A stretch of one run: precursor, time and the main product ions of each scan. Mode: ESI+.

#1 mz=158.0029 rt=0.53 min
78.9977:200
97.0081:570
98.0968:10
100.0248:13
102.0224:35
106.9924:855
111.9688:30
125.0028:999
130.0079:16
130.0171:56
158.0027:31

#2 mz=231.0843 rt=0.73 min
83.0496:19
86.0966:18
95.0494:24
107.0864:15
113.0600:15
125.0603:19
126.8957:15
157.1021:17
171.1169:39
175.0750:15
185.1326:37
199.0586:55
202.1229:18
213.0365:23
213.1264:19
218.7887:15
231.0842:999

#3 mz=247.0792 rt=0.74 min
95.0495:22
110.0607:35
111.0446:26
126.0552:25
128.0712:48
157.0472:26
159.1168:33
169.0977:28
170.0819:26
173.1334:22
187.1117:35
201.0895:26
201.1275:38
202.1235:22
203.0812:22
229.0976:42
229.1193:36
247.0790:999

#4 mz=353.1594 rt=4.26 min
157.1014:553
173.0964:574
187.1120:513
201.0913:575
215.1066:685
229.1220:665
243.1013:652
243.1381:735
261.1116:618
271.1333:752
289.1083:823
289.1444:999
307.1187:590
317.1029:576
317.1396:790
335.1146:840
335.1548:894
336.1458:683

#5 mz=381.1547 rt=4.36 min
157.1011:350
171.1171:359
215.1065:352
225.1273:341
229.1220:503
243.1013:351
243.1384:344
253.1226:376
257.1170:491
271.1333:523
299.1284:661
317.1397:802
327.1231:357
335.1510:423
345.1345:741
363.1466:938
364.1392:488
381.1599:999

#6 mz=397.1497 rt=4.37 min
227.1068:498
241.1224:460
245.1171:522
255.1015:476
269.1178:425
271.1336:417
273.1129:545
287.1285:674
315.1234:909
315.1598:462
333.1346:999
343.1179:472
351.1461:504
361.1299:759
362.1258:688
379.1372:899
380.1333:689
397.1534:616

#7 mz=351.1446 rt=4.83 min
157.1014:322
161.0962:310
171.1169:368
185.0964:312
199.1119:345
227.1069:455
241.1222:511
243.1379:336
245.1168:440
259.1321:449
269.1187:366
287.1295:791
305.1405:573
315.1243:467
315.1612:314
333.1364:775
333.1739:302
351.1476:999

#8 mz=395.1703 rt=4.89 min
173.0961:386
211.1126:380
225.1275:376
243.1378:411
257.1176:379
267.1381:450
271.1335:513
285.1487:535
313.1439:799
317.1399:402
331.1179:412
331.1549:867
341.1383:384
359.1498:846
360.1501:413
377.1617:999
378.1602:572
395.1739:844

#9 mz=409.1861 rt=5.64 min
107.0862:422
109.0651:424
171.1170:454
203.1059:425
213.1273:421
225.1280:489
239.1440:421
271.1337:435
285.1488:717
299.1327:451
299.1644:457
313.1438:447
327.1594:793
345.1704:841
355.1545:478
373.1658:724
374.1668:568
391.1780:999

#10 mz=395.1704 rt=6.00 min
107.0859:385
171.1167:383
173.0966:406
225.1278:385
229.1220:408
243.1383:394
271.1335:476
285.1492:510
313.1438:588
317.1389:450
331.1547:743
359.1490:706
359.1866:424
360.1482:415
361.1651:667
377.1586:999
378.2010:547
395.1687:984

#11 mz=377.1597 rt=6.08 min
119.0859:214
157.1010:197
171.1170:199
197.1326:212
225.1276:256
243.1381:215
269.1541:189
271.1332:244
285.1490:297
299.1285:209
313.1438:460
313.1805:208
331.1544:347
341.1385:258
341.1751:277
359.1490:478
359.1870:276
377.1585:999

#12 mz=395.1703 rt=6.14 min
171.1171:442
225.1279:386
229.1228:407
243.1383:354
271.1333:469
285.1490:508
289.1442:350
303.1600:359
313.1433:573
317.1385:420
331.1539:702
349.1650:364
359.1485:621
359.1862:384
360.1500:453
377.1573:765
378.1584:517
395.1689:999

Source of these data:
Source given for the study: environmental samples
MS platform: Q Exactive
Preparation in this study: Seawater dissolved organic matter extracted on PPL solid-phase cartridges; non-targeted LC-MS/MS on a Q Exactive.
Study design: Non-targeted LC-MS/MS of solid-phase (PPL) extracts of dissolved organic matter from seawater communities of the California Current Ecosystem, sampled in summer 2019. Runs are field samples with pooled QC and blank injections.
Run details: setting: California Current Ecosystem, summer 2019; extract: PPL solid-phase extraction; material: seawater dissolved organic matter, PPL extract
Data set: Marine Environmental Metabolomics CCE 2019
